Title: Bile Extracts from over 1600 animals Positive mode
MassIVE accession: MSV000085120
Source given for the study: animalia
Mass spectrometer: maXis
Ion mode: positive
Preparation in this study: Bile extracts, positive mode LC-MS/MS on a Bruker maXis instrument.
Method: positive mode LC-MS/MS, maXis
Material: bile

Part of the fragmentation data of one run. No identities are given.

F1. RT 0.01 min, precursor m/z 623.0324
289.942 7
291.939 6
329.953 5
331.954 13
351.960 10
353.957 5
393.969 23
413.978 18
415.972 14
455.986 21
457.985 9
475.994 23
477.989 43
478.985 6
540.006 100
541.006 13
558.016 33
623.033 89

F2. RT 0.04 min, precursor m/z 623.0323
289.942 8
290.928 5
331.954 11
351.959 9
353.955 7
393.971 24
413.977 15
415.972 14
455.987 20
457.985 7
475.993 24
477.989 36
478.990 6
540.005 100
541.005 11
558.017 34
559.019 5
623.031 92

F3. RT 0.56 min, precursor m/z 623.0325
287.946 6
290.927 5
331.952 11
351.959 9
353.952 7
373.964 6
393.971 22
413.979 14
415.968 13
455.986 16
457.975 7
475.997 20
477.987 39
478.987 7
540.007 100
541.008 9
558.019 32
623.030 94

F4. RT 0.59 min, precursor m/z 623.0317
269.940 6
290.927 6
331.953 13
333.952 6
351.957 7
353.956 6
393.967 18
395.968 6
413.978 13
415.972 12
455.987 21
475.994 21
477.992 38
540.006 100
541.009 14
558.020 35
559.012 6
623.034 92

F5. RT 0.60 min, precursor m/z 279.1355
96.079 5
104.107 12
107.046 10
120.082 17
129.104 6
136.074 59
137.073 6
141.106 15
150.061 5
150.083 7
169.133 32
170.139 6
187.105 4
215.138 42
216.136 7
221.017 100
223.029 5
233.125 10

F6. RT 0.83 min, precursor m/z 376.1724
102.053 42
129.064 18
132.099 29
133.059 69
154.052 15
157.063 22
169.059 16
181.061 70
182.046 40
185.052 18
197.131 35
199.061 31
201.122 43
212.099 19
216.100 18
217.080 100
242.148 23
245.079 19

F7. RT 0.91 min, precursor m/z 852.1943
116.067 4
132.102 5
185.164 5
229.154 100
230.156 14
231.169 66
232.172 7
622.033 31
623.044 7

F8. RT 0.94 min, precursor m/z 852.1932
116.069 8
118.073 3
185.162 8
229.155 80
230.158 12
231.168 100
232.172 18
233.155 3
622.029 67
623.032 7

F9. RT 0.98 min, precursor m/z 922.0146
158.052 2
159.111 4
189.111 3
297.139 8
304.172 2
335.029 2
632.181 3
677.963 4
922.013 100

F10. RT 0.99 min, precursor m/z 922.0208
112.076 38
159.114 48
182.051 59
215.074 40
246.072 44
258.108 53
297.133 100
298.118 42
332.172 44
384.042 44
417.156 47
435.141 40
517.173 40
587.167 43
594.198 39
607.085 40
622.025 46
789.995 49

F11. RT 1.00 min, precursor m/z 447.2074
141.060 10
156.077 10
171.074 10
186.064 11
187.074 10
188.068 15
195.083 10
197.132 10
199.073 18
201.085 19
201.123 100
202.073 10
217.080 26
229.115 18
243.133 10
244.092 12
245.082 14
367.139 9

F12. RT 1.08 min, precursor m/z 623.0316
289.942 6
331.952 14
333.948 6
351.957 8
353.959 5
393.966 20
413.975 17
415.969 14
455.986 19
457.985 8
475.993 25
477.989 42
478.985 5
540.005 100
541.005 10
558.015 31
559.020 5
623.030 90

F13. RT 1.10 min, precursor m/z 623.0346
287.948 5
289.945 6
291.938 5
331.953 11
351.959 8
373.963 6
393.971 25
413.979 15
415.972 13
455.987 20
457.986 7
475.992 27
477.989 39
540.004 100
541.007 13
558.018 33
559.022 5
623.031 84

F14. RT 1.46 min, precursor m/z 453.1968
103.054 5
120.080 100
121.082 10
129.066 4
136.074 5
141.066 10
159.073 14
171.075 5
173.089 5
187.069 10
189.108 4
217.082 6
235.101 16
236.116 5
245.085 4
249.120 5
267.127 11
294.151 4

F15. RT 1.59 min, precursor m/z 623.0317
289.942 6
291.937 5
329.963 6
331.952 10
351.958 10
353.952 5
373.964 5
393.969 23
413.976 12
415.974 18
455.987 20
457.986 6
475.994 22
477.986 42
540.006 100
541.006 12
558.018 35
623.032 90

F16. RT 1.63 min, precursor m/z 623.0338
287.946 5
289.946 9
331.956 14
333.950 6
351.959 7
353.958 5
393.970 21
395.963 5
413.978 17
415.972 13
455.989 21
457.983 7
475.994 25
477.989 40
540.006 100
541.011 16
558.019 34
623.031 100

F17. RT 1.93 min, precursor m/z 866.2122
132.103 7
151.007 3
199.183 21
245.185 100
246.191 11
247.187 4
510.227 3
522.104 3
621.921 5
622.039 39
623.026 9
649.691 4

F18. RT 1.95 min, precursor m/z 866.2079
132.094 5
199.157 8
199.185 10
200.189 4
237.088 4
245.089 5
245.187 100
246.136 5
246.187 20
279.118 4
382.081 5
574.076 5
600.180 4
622.033 50
623.039 12
733.158 4
826.467 4
858.194 4

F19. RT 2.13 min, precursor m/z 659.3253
183.113 12
185.090 20
196.048 7
199.104 8
201.121 56
211.113 7
213.088 17
215.100 12
217.119 100
218.121 9
229.118 48
255.094 10
314.134 9
332.103 8
332.143 25
344.120 6
425.209 5
443.210 13

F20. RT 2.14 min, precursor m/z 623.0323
125.989 5
289.944 6
331.951 10
351.961 10
353.953 5
373.966 6
393.971 28
413.976 16
415.973 13
455.988 23
457.980 6
475.994 28
477.989 42
478.982 5
540.005 100
541.006 13
558.017 38
623.032 92

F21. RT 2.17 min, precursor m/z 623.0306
269.933 4
289.945 8
290.925 4
331.953 11
351.959 6
353.952 5
393.970 25
413.978 14
415.972 16
455.988 19
457.983 6
475.992 22
477.990 35
478.984 5
540.005 100
541.010 11
558.016 32
623.031 86

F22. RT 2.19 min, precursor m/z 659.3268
183.113 9
185.090 7
187.106 6
199.108 8
201.121 54
213.087 7
215.098 21
217.060 7
217.117 100
218.129 9
229.117 25
310.171 5
314.136 15
328.190 8
332.142 26
333.146 7
379.201 7
443.204 9

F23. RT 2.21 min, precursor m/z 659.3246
183.114 15
185.097 8
187.109 6
199.101 6
201.122 36
202.126 6
211.109 7
213.089 8
215.102 16
217.118 100
218.124 10
229.117 18
297.102 6
310.178 6
314.120 10
332.143 14
333.148 6
443.213 9

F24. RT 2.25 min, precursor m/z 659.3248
183.111 13
185.091 14
187.106 6
199.108 7
201.122 57
202.128 9
211.106 6
213.089 11
215.099 10
217.118 100
218.121 9
229.118 32
230.121 5
310.165 6
314.098 4
314.130 12
332.139 15
443.218 6

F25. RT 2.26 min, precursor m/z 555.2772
101.069 6
110.067 7
129.101 4
141.077 4
167.082 4
170.139 4
181.101 9
195.072 11
197.114 4
209.089 13
213.047 4
215.139 100
216.143 11
225.124 7
230.110 6
310.175 5
323.134 9
341.160 4

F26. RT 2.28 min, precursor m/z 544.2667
129.103 6
143.114 6
159.076 9
183.149 5
185.092 13
185.164 11
187.072 9
201.124 6
213.087 8
213.157 13
217.118 65
218.114 6
229.156 7
245.113 100
246.120 7
314.130 6
328.183 5
332.133 7

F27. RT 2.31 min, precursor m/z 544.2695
157.131 4
159.077 12
185.092 11
185.161 13
187.071 7
199.107 5
213.081 8
213.156 5
217.117 51
218.121 6
229.127 6
229.146 6
245.112 100
246.115 10
255.096 5
314.134 4
332.143 8
333.145 5

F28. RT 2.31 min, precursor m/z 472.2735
110.071 4
136.076 9
145.095 19
166.055 5
169.094 5
173.092 35
183.145 7
187.104 6
199.107 11
201.124 6
215.131 5
229.100 5
229.154 100
230.159 6
233.109 5
243.090 5
244.116 8
263.102 7

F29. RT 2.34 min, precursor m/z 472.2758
136.078 5
141.105 6
145.097 31
146.095 5
147.075 6
157.088 5
166.057 9
173.091 47
183.150 7
201.125 6
229.103 6
229.154 100
230.154 13
244.100 7
244.129 11
244.160 4
263.106 7
300.189 8

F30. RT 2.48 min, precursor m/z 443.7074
129.100 5
132.104 7
183.109 5
185.056 17
185.094 7
201.124 9
203.065 11
213.087 14
215.087 5
215.139 100
216.140 8
217.082 6
217.120 6
229.118 5
231.063 11
244.165 19
245.168 6
330.162 7

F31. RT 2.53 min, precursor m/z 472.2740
141.103 4
145.096 23
166.087 4
169.095 5
173.091 33
183.147 3
217.080 3
229.153 100
230.158 14
244.097 3
244.129 6
300.193 3

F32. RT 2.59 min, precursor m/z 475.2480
145.098 19
166.084 85
167.086 34
173.097 20
181.056 14
187.075 14
199.065 16
201.124 19
215.138 28
217.082 22
229.153 100
230.155 20
235.109 19
244.088 19
245.079 13
246.116 14
247.107 20
253.127 15

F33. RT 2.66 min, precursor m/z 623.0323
287.947 6
289.940 8
290.928 5
309.950 5
331.952 10
351.962 7
393.972 21
413.977 18
415.972 14
455.986 21
457.982 7
475.993 21
477.988 42
478.987 6
540.005 97
541.004 13
558.015 30
623.031 100

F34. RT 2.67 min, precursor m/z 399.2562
110.069 6
112.088 6
141.106 6
156.074 8
167.082 7
171.071 6
173.091 100
174.079 6
183.148 7
185.090 6
187.148 6
197.122 8
199.110 12
199.178 16
217.087 8
222.084 6
227.093 9
229.154 45

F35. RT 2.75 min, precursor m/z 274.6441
103.053 10
110.068 5
113.071 7
116.065 6
120.078 100
121.084 6
140.078 5
158.092 16
175.119 81
176.124 6
181.097 8
185.102 6
195.112 7
213.126 5
215.062 5
249.125 9
255.142 9
272.170 67

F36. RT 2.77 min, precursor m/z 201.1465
96.069 8
110.069 52
112.086 12
115.089 9
116.069 28
120.083 8
125.001 12
130.096 13
147.100 8
154.063 9
156.076 13
156.109 11
158.092 29
167.082 7
175.118 100
176.087 12
176.120 12
185.103 8

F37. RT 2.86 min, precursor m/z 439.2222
110.068 67
129.101 26
143.119 43
147.113 27
171.110 23
197.129 19
199.106 28
213.124 36
215.139 100
221.100 25
227.102 33
229.153 55
230.081 51
235.112 21
244.164 21
267.105 27
396.144 33
437.232 20

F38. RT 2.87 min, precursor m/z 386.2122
129.102 36
136.074 14
147.109 9
157.098 8
175.118 11
183.149 11
185.090 15
187.106 11
199.180 23
204.134 27
213.086 26
215.137 25
229.153 100
230.157 13
231.171 12
244.168 23
315.166 17
342.129 12

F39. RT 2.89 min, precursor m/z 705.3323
102.053 5
197.128 10
201.122 100
202.128 11
215.136 16
217.082 12
225.122 6
229.117 80
229.153 6
230.120 9
235.093 10
243.133 7
330.161 7
340.152 9
348.173 4
358.159 53
359.164 11
471.231 5

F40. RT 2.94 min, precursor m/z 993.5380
215.138 9
229.149 5
266.149 3
272.162 7
285.153 6
383.229 4
426.231 100
427.235 24
428.234 4
451.224 4
525.294 3
540.323 4
550.284 7
551.295 5
568.301 17
569.302 6
709.387 13
993.541 18

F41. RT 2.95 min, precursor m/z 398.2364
120.076 21
129.100 25
141.103 23
157.124 17
166.062 16
169.094 17
175.118 58
195.091 15
199.180 100
207.111 15
215.139 88
227.101 17
227.176 29
229.157 31
244.163 14
341.178 22
384.181 17
396.206 14

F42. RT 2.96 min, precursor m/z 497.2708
101.073 11
110.069 11
155.082 23
167.080 17
186.087 13
187.105 13
203.102 14
212.099 24
215.138 100
229.150 18
266.150 28
272.156 32
284.160 16
285.153 21
329.181 11
426.229 59
427.216 12
451.220 11

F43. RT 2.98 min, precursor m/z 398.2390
110.071 15
116.071 21
120.078 29
127.089 14
136.073 18
141.102 24
158.094 16
169.099 23
175.117 70
199.180 100
201.127 16
215.138 49
227.097 18
227.172 29
229.158 32
244.160 14
341.179 18
384.182 23

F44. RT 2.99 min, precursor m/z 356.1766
110.068 11
119.048 15
120.080 22
129.101 14
136.074 100
137.078 10
140.080 6
158.092 6
175.119 32
181.098 6
201.122 29
209.091 9
249.122 6
255.140 27
272.172 70
273.174 7
283.149 7
354.188 15

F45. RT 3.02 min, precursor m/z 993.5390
215.140 10
229.121 4
229.155 7
266.151 7
285.158 10
426.232 100
427.237 27
428.234 5
525.297 5
540.320 5
550.302 13
551.305 5
568.306 18
569.311 8
709.381 7
710.405 5
779.411 6
993.541 25

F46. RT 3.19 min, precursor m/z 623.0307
289.939 6
329.957 5
331.955 11
351.959 9
353.958 4
373.965 4
393.967 21
413.977 16
415.971 13
455.988 17
457.981 7
475.992 24
477.987 34
478.982 6
540.005 100
541.007 12
558.017 34
623.033 91

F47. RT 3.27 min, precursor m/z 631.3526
111.045 18
120.079 15
133.088 20
155.067 17
177.108 14
185.091 26
201.124 15
213.086 100
214.084 27
215.088 16
215.137 18
229.117 18
229.154 28
326.173 31
327.173 24
401.200 36
402.203 54
629.310 52

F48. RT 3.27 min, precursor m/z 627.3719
185.091 25
186.096 6
189.124 8
199.178 12
201.123 14
213.086 100
214.090 10
227.174 6
229.118 13
230.118 4
298.168 4
304.142 6
326.169 28
383.187 6
401.201 58
402.199 13
514.286 4
624.030 6

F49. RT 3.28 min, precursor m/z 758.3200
159.092 5
213.086 33
229.155 100
230.118 5
230.159 14
282.109 8
316.093 5
372.069 8
389.094 5
417.091 11
429.179 11
445.081 6
502.177 8
513.152 7
530.176 14
531.172 5
627.228 5
758.331 8

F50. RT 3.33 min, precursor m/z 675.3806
99.043 18
111.039 25
120.082 19
129.105 19
133.085 69
155.068 32
177.111 20
201.124 16
215.140 28
229.156 100
243.125 26
263.125 21
263.142 26
287.146 16
331.175 18
341.188 31
355.174 38
673.343 55

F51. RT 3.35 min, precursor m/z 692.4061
111.044 13
120.079 17
133.088 25
155.074 19
166.055 30
177.109 16
201.123 12
215.138 14
229.107 11
229.155 49
244.132 12
263.133 20
287.144 10
313.117 16
355.167 12
370.142 14
467.192 100
468.195 25

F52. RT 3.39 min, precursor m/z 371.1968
99.043 50
110.071 34
111.042 41
120.079 37
133.085 48
155.071 34
156.081 34
177.110 48
200.093 30
215.142 54
261.131 58
287.143 54
303.137 64
305.158 76
329.133 35
331.161 37
347.170 100
349.180 85

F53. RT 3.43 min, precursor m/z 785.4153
133.086 1
785.415 100

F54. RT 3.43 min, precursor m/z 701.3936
120.079 4
129.100 3
159.086 3
173.093 13
213.086 3
217.086 3
226.159 3
229.115 5
229.153 8
244.166 4
261.121 5
263.141 6
341.182 4
428.263 4
697.363 3
698.372 9
699.371 5
701.393 100

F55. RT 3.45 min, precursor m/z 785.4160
229.156 1
785.416 100

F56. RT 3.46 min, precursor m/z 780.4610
99.044 13
111.041 16
131.068 11
133.084 100
137.058 13
155.069 52
173.080 19
177.113 57
195.115 14
221.136 15
229.151 23
243.124 16
261.122 13
263.138 24
305.155 11
763.424 36
764.422 13
780.459 23

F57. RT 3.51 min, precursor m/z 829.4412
111.047 1
133.084 1
155.075 1
177.110 1
200.094 1
215.146 1
229.155 3
230.156 1
302.112 1
316.093 1
384.225 1
396.195 1
398.215 1
414.178 1
428.246 1
456.185 1
456.215 1
829.444 100

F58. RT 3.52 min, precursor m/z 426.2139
99.043 28
129.097 25
133.081 38
134.070 32
147.114 29
183.112 25
197.132 26
234.133 44
248.148 69
263.129 35
269.144 26
269.189 23
293.157 59
294.145 100
295.158 26
305.154 39
306.152 25
424.221 43

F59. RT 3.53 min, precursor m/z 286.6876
107.081 59
130.080 60
136.110 53
159.120 48
171.122 47
172.112 59
175.112 47
180.135 46
183.117 49
189.123 69
198.121 49
202.161 100
207.115 76
219.159 63
231.168 52
264.183 61
265.187 89
266.189 56

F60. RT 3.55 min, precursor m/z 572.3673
136.074 6
185.091 11
187.112 8
213.089 11
215.140 16
227.097 7
229.153 18
231.098 7
263.130 7
344.159 8
344.187 17
345.194 7
487.171 11
505.182 16
506.181 7
527.350 13
528.353 8
572.368 100

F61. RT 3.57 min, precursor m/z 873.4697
114.062 2
129.103 2
133.087 3
166.084 2
181.086 1
187.105 2
215.140 6
227.101 2
229.153 8
244.151 1
263.135 2
294.154 2
326.175 2
326.209 2
348.185 2
426.234 2
871.411 2
873.470 100

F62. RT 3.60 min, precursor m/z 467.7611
99.043 40
111.043 28
120.077 29
133.084 100
177.114 43
229.159 34
243.126 35
305.155 30
331.163 26
347.165 36
349.180 46
371.220 26
375.197 39
391.193 53
393.209 49
435.208 39
437.224 55
463.256 28

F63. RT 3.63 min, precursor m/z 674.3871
120.078 4
172.103 5
183.077 15
197.126 4
200.102 100
201.106 10
219.148 7
229.153 44
340.206 4
347.170 50
348.170 10
354.184 12
355.192 5
403.195 4
418.247 3
446.244 8
671.383 5
671.443 6

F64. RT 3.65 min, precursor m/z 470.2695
99.040 33
111.040 34
120.080 20
129.056 22
129.098 13
131.061 17
132.094 22
133.084 100
155.070 38
175.102 21
177.108 36
199.095 28
201.110 26
215.117 16
215.136 18
217.098 14
229.155 50
283.167 17

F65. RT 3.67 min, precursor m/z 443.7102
120.082 6
129.100 22
170.054 5
185.094 5
195.149 8
197.162 6
213.087 16
214.192 5
229.154 100
230.153 12
245.078 6
282.105 10
314.079 5
316.095 12
345.189 7
372.063 16
389.092 6
417.072 5

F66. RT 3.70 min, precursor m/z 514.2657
110.070 34
120.078 53
133.085 83
144.082 35
209.124 34
215.140 49
229.150 83
302.145 78
333.220 49
335.220 33
339.111 31
349.170 31
351.224 44
352.226 35
369.245 46
476.252 38
497.304 61
514.262 100

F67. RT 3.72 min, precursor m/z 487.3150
114.090 5
126.089 1
140.103 2
158.083 2
173.128 1
179.129 3
180.139 4
197.130 3
209.135 2
210.134 1
215.142 4
216.140 2
229.152 3
394.279 2
469.306 18
470.265 2
470.307 6
487.315 100

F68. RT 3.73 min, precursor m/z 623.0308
289.941 8
290.927 5
292.923 5
331.951 9
351.956 8
353.950 5
373.964 6
393.971 19
413.976 13
415.972 15
455.989 19
457.986 6
475.994 19
477.988 42
540.004 94
541.013 9
558.017 33
623.033 100

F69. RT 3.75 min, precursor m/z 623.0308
289.945 8
329.956 6
331.951 11
351.955 10
353.958 6
373.963 7
393.970 21
395.966 6
413.977 17
415.969 16
455.985 24
457.985 9
475.995 27
477.990 35
540.005 100
541.007 10
558.017 37
623.033 92

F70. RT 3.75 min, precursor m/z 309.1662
105.074 6
128.064 6
136.080 7
137.060 10
143.087 13
145.104 6
156.076 7
175.148 6
181.103 7
185.138 10
193.120 8
195.083 6
205.121 8
235.181 6
262.163 6
273.181 7
275.114 7
309.167 100

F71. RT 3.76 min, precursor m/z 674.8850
120.080 22
133.085 100
139.072 19
155.069 17
175.091 18
177.110 73
229.156 49
243.123 27
283.174 19
287.150 18
305.165 27
331.170 23
349.183 22
375.206 22
393.213 22
437.235 21
481.260 46
525.291 21

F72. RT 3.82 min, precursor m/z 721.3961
131.067 13
133.085 100
155.071 20
175.095 13
177.115 46
195.120 13
199.096 16
201.112 15
221.141 19
283.177 18
327.196 14
331.171 15
349.182 17
393.199 15
481.258 26
525.288 15
719.397 16
721.393 39

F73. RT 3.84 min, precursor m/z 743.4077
133.084 100
175.098 14
177.111 41
199.097 13
215.135 14
221.138 19
229.156 19
239.149 16
287.142 14
327.198 14
349.172 18
401.195 28
463.254 13
476.241 15
481.263 20
514.292 13
525.293 24
743.412 29

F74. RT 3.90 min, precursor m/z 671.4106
120.081 6
183.149 21
211.143 15
215.138 100
216.140 14
219.145 16
229.159 6
247.139 14
344.200 8
425.281 8
426.279 4
